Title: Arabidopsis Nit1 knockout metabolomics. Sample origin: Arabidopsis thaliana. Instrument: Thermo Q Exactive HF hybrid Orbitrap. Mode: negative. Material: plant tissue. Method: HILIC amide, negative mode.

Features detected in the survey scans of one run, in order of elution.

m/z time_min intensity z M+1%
241.036 8.65 2.5e5 - -
265.039 8.65 2.5e5 - -
147.042 8.66 2.8e6 - -
331.055 8.66 1.4e6 - -
337.064 8.66 9.0e5 - -
148.225 8.66 8.4e5 - -
143.913 8.66 8.0e5 - -
148.057 8.66 7.8e5 - -
283.050 8.66 7.0e5 - -
353.037 8.66 6.5e5 - -
105.018 8.66 5.3e5 - -
245.971 8.66 5.1e5 - -
233.030 8.66 3.9e5 - -
183.970 8.66 3.5e5 - -
318.100 8.66 3.4e5 - -
232.932 8.66 4.0e5 - -
180.981 8.67 3.3e6 - -
173.056 8.67 1.9e6 - -
286.974 8.67 4.0e5 - -
316.068 8.68 8.0e5 - -
99.008 8.68 3.2e5 - -
321.142 8.69 7.5e5 - -
114.055 8.69 3.4e5 - -
231.023 8.69 5.8e5 - -
161.008 8.69 3.8e5 - -
343.124 8.70 6.1e5 - -
219.098 8.70 4.2e5 - -
217.083 8.70 3.0e5 - -
280.104 8.71 9.4e5 1 13
516.205 8.71 8.7e5 1 16
227.115 8.71 8.4e5 1 14
371.166 8.71 5.8e5 - -
218.030 8.71 2.7e5 - -
272.066 8.71 2.7e5 - -
237.084 8.71 3.2e6 1 7
278.052 8.71 2.4e6 1 11
251.041 8.71 2.2e6 - -
193.035 8.71 1.6e6 1 10
248.078 8.71 1.4e6 - -
163.024 8.71 1.2e6 - -
242.052 8.71 1.0e6 - -
259.066 8.71 8.2e5 - -
161.008 8.71 5.3e5 - -
158.045 8.71 5.3e5 - -
132.984 8.71 4.9e5 - -
241.047 8.71 4.4e5 - -
111.008 8.71 4.1e5 - -
96.044 8.71 3.0e5 - -
118.998 8.71 2.8e5 - -
133.021 8.71 2.7e5 - -
145.013 8.71 2.6e5 - -
236.078 8.71 2.5e5 - -
290.111 8.71 2.5e5 - -
146.965 8.72 6.9e5 - -
133.019 8.72 5.0e5 - -
161.045 8.72 4.7e5 - -
133.007 8.72 4.2e5 - -
267.073 8.73 1.5e6 - -
389.145 8.73 7.6e5 - -
162.076 8.73 5.1e5 - -
556.166 8.74 1.6e6 1 18
299.026 8.74 6.7e5 - -
429.105 8.74 6.5e5 - -
477.113 8.74 5.1e5 1 11
507.157 8.74 3.9e5 - -
451.087 8.74 3.1e5 - -
133.019 8.77 3.7e5 - -
248.922 8.77 2.5e5 - -
134.017 8.78 2.2e6 - -
254.016 8.78 3.0e5 - -
219.098 8.78 7.5e5 1 9
282.095 8.78 2.6e5 - -
435.136 8.79 4.7e5 1 19
483.105 8.80 2.2e6 1 18
119.034 8.80 2.9e5 - -
306.077 8.81 2.4e6 1 11
269.088 8.81 1.9e6 1 9
112.985 8.82 8.6e5 - -
341.109 8.82 5.1e5 1 17
163.060 8.83 3.1e6 1 7
171.006 8.83 2.7e6 1 3
387.115 8.83 2.2e6 1 14
89.023 8.83 1.1e6 1 3
101.023 8.83 1.1e6 - -
118.050 8.83 6.4e5 1 4
133.050 8.83 6.4e5 - -
105.018 8.83 6.1e5 - -
119.034 8.83 5.9e5 - -
154.998 8.83 3.8e5 - -
114.019 8.83 2.8e5 - -
223.046 8.83 2.8e5 - -
132.049 8.83 2.7e5 - -
224.077 8.84 2.4e6 1 9
100.039 8.84 9.9e5 - -
160.061 8.84 7.3e5 - -
129.975 8.84 2.9e5 - -
135.029 8.86 2.9e6 - -
163.060 8.86 2.1e6 - -
104.034 8.86 1.9e6 - -
201.135 8.86 1.1e6 1 8
